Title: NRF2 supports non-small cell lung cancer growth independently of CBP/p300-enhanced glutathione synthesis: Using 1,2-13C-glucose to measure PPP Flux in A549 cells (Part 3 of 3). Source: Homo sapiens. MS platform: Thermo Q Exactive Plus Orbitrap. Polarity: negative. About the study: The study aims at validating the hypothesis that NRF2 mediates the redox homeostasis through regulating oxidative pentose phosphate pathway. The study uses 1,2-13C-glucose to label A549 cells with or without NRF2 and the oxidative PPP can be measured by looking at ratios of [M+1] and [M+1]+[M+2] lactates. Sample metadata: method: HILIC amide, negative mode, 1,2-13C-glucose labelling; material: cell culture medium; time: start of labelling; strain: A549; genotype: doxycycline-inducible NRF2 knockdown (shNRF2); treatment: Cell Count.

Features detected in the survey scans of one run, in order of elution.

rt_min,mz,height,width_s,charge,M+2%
6.27,136.990,4.6e5,58,-,-
6.27,125.899,2.2e5,2,-,-
6.27,172.965,7.2e4,3,-,-
6.27,116.886,7.1e4,4,-,-
6.30,125.899,1.9e5,2,-,-
6.30,142.016,1.3e5,12,-,-
6.31,217.107,7.9e4,4,-,-
6.32,125.899,1.9e5,2,-,-
6.32,243.033,1.3e5,3,-,-
6.32,116.968,7.3e4,5,-,-
6.33,60.031,1.5e5,6,-,-
6.33,155.063,9.4e4,5,-,-
6.34,328.046,9.1e4,36,-,-
6.34,165.021,8.6e4,6,-,-
6.34,364.562,7.2e4,12,-,-
6.35,60.019,2.1e5,2,-,-
6.36,136.990,4.5e5,8,-,-
6.36,329.030,1.5e5,44,-,-
6.36,76.969,1.0e5,3,-,-
6.36,154.938,9.9e4,4,-,-
6.37,164.011,2.7e5,41,-,-
6.37,60.001,1.6e5,4,-,-
6.37,383.568,1.2e5,3,-,-
6.37,60.019,2.1e5,2,-,-
6.37,99.925,1.1e5,17,-,-
6.38,125.899,2.3e5,3,-,-
6.38,377.731,1.0e5,4,-,-
6.38,116.886,7.8e4,6,-,-
6.38,172.949,7.4e4,2,-,-
6.39,125.899,2.5e5,2,-,-
6.39,217.011,1.5e5,6,-,-
6.39,60.019,2.2e5,1,-,-
6.40,68.013,1.3e5,2,-,-
6.41,116.923,7.0e4,5,-,-
6.42,76.969,1.1e5,2,-,-
6.44,125.899,2.0e5,2,-,-
6.45,60.001,1.3e5,3,-,-
6.46,94.979,1.2e6,4,-,-
6.46,172.949,7.1e4,3,-,-
6.46,365.556,1.1e5,8,-,-
6.46,281.249,8.2e4,9,-,-
6.47,155.063,1.0e5,9,-,-
6.47,116.968,7.7e4,9,-,-
6.48,60.019,2.1e5,1,-,-
6.48,282.545,8.7e4,2,-,-
6.48,428.838,7.3e4,8,-,-
6.49,94.979,1.2e6,1,-,-
6.49,137.939,3.8e5,38,-,-
6.49,76.969,1.2e5,4,-,-
6.49,373.898,7.1e4,5,-,-
6.49,216.992,7.1e4,7,-,-
6.49,137.026,8.1e4,5,-,-
6.49,116.923,7.6e4,2,-,-
6.50,60.019,2.0e5,1,-,-
6.50,226.950,7.2e4,7,-,-
6.51,125.899,2.4e5,6,-,-
6.51,384.389,9.9e4,3,-,-
6.52,94.979,1.2e6,2,-,-
6.52,282.545,7.4e4,1,-,-
6.52,172.965,7.4e4,13,-,-
6.52,154.938,1.0e5,5,-,-
6.53,61.971,2.5e5,4,-,-
6.53,116.886,8.1e4,5,-,-
6.54,94.979,1.1e6,2,-,-
6.55,137.026,7.4e4,3,-,-
6.55,511.425,8.1e4,12,-,-
6.55,376.734,7.2e4,1,-,-
6.56,117.927,1.1e6,4,-,-
6.56,511.091,7.1e4,8,-,-
6.57,217.011,1.3e5,7,-,-
6.57,154.996,1.0e5,52,-,-
6.57,116.923,8.1e4,6,-,-
6.58,155.063,1.0e5,4,-,-
6.58,116.968,7.8e4,4,-,-
6.58,125.899,2.1e5,6,-,-
6.59,94.979,1.1e6,2,1,-
6.59,116.887,9.0e4,4,-,-
6.59,297.171,8.1e4,16,-,-
6.59,377.731,7.1e4,5,-,-
6.60,116.923,8.1e4,2,-,-
6.61,137.026,9.5e4,4,-,-
6.61,384.389,8.3e4,1,-,-
6.61,282.545,7.9e4,4,-,-
6.61,154.939,1.0e5,5,-,-
6.61,172.884,7.2e4,5,-,-
6.63,94.979,1.2e6,3,-,-
6.64,116.933,4.1e5,16,-,-
6.64,125.899,1.8e5,7,-,-
6.64,383.066,1.1e5,3,-,-
6.64,173.031,7.1e4,10,-,-
6.64,217.107,7.1e4,14,-,-
6.65,172.949,7.9e4,9,-,-
6.65,116.923,7.5e4,6,-,-
6.68,94.979,1.2e6,2,-,-
6.68,117.928,1.1e6,4,-,-
6.68,137.026,7.5e4,3,-,-
6.69,125.899,1.8e5,5,-,-
6.70,282.545,7.3e4,4,-,-
6.71,76.969,1.2e5,5,-,-
6.71,116.968,9.1e4,10,-,-
6.72,94.979,1.3e6,2,-,-
6.72,169.876,8.0e4,7,-,-
6.72,96.968,1.4e6,2,-,-
6.72,155.063,1.1e5,10,-,-
6.72,172.950,8.1e4,13,-,-
6.72,175.060,7.1e4,42,-,-
6.73,116.923,7.6e4,6,-,-
6.76,154.938,1.1e5,5,-,-
6.76,96.968,1.3e6,1,-,-
6.77,125.899,1.5e5,2,-,-
6.78,94.979,1.3e6,4,-,-
6.78,117.928,1.2e6,5,-,-
6.78,116.933,3.3e5,5,-,-
6.80,94.979,1.2e6,2,-,-
6.80,125.899,1.4e5,2,-,-
6.80,173.031,7.1e4,3,-,-
6.80,96.968,1.2e6,5,-,-
6.80,155.064,1.1e5,3,-,-
6.80,76.969,1.1e5,3,-,-
6.81,172.949,8.3e4,2,-,-
6.81,116.923,8.2e4,6,-,-
6.83,154.940,9.2e4,2,-,-
6.83,94.979,1.3e6,2,-,-
6.83,125.899,1.6e5,2,-,-
6.84,136.990,5.5e5,27,-,-
6.84,116.933,3.6e5,2,-,-
6.84,217.011,1.2e5,3,-,-
6.84,155.063,1.0e5,4,-,-
6.84,116.968,9.3e4,8,-,-
6.84,137.026,9.2e4,20,-,-
6.85,155.946,1.8e5,50,-,-
6.85,76.969,1.1e5,3,-,-
6.85,173.030,8.0e4,4,-,-
6.85,173.081,7.6e4,8,-,-
6.86,61.019,1.5e5,2,-,-
6.86,116.933,3.6e5,4,-,-
6.87,96.968,1.2e6,3,-,-
6.87,117.928,1.2e6,2,-,-
6.87,125.899,1.6e5,2,-,-
6.88,282.545,7.9e4,4,-,-
6.89,61.971,2.5e5,4,-,-
6.90,169.876,8.1e4,6,-,-
6.91,125.899,1.9e5,3,-,-
6.91,96.968,1.1e6,3,-,-
6.91,377.731,7.4e4,1,-,-
6.92,155.064,9.6e4,3,-,-
6.92,117.927,1.2e6,2,-,-
6.92,116.968,7.3e4,3,-,-
6.93,94.979,1.3e6,8,-,-
6.93,172.949,9.0e4,10,-,-
6.93,383.067,8.5e4,4,-,-
6.93,383.317,7.5e4,4,-,-
6.94,116.923,8.6e4,2,-,-
6.95,117.928,1.3e6,3,-,-
6.95,154.939,1.1e5,9,-,-
6.95,172.884,7.9e4,8,-,-
6.96,125.899,1.7e5,2,-,-
6.96,366.886,7.1e4,20,-,-
6.96,60.019,2.3e5,4,-,-
6.98,96.968,1.0e6,4,-,-
6.98,134.046,6.1e5,26,-,-
6.98,125.899,1.7e5,2,-,-
6.99,60.031,1.6e5,6,-,-
6.99,155.063,1.1e5,6,-,-
6.99,116.968,9.0e4,6,-,-
6.99,173.031,7.9e4,6,-,-
7.00,114.935,7.3e5,2,-,-
7.00,116.933,4.2e5,8,-,-
7.01,125.899,1.7e5,2,-,-
7.02,117.928,1.2e6,3,-,-
7.02,116.923,8.4e4,6,-,-
7.03,96.968,9.5e5,2,-,-
7.03,137.939,4.8e5,54,-,-
7.03,125.899,2.0e5,2,-,-
7.03,154.938,1.1e5,5,-,-
7.04,116.886,9.4e4,5,-,-
7.04,172.884,7.8e4,5,-,-
7.05,96.968,1.0e6,2,-,-
7.05,61.989,1.3e5,2,-,-
7.09,76.969,1.4e5,2,-,-
7.09,116.968,9.3e4,6,-,-
7.09,173.030,8.0e4,9,-,-
7.10,134.046,7.1e5,5,-,-
7.10,154.994,1.4e5,55,-,-
7.10,172.949,9.2e4,21,-,-
7.10,116.923,9.1e4,3,-,-
7.11,99.924,1.2e5,5,-,-
7.13,94.979,1.3e6,4,-,-
7.13,96.968,9.5e5,3,-,-
7.13,125.899,2.4e5,7,-,-
7.14,76.969,1.4e5,3,-,-
7.15,137.026,1.0e5,4,-,-
7.16,117.928,1.1e6,2,-,-
7.16,217.011,1.3e5,5,-,-
7.16,155.062,1.1e5,3,-,-
7.16,377.062,1.3e5,12,-,-
7.17,116.933,3.9e5,3,-,-
7.18,169.876,9.3e4,5,-,-
7.18,125.899,2.0e5,4,-,-
7.18,116.923,8.6e4,7,-,-
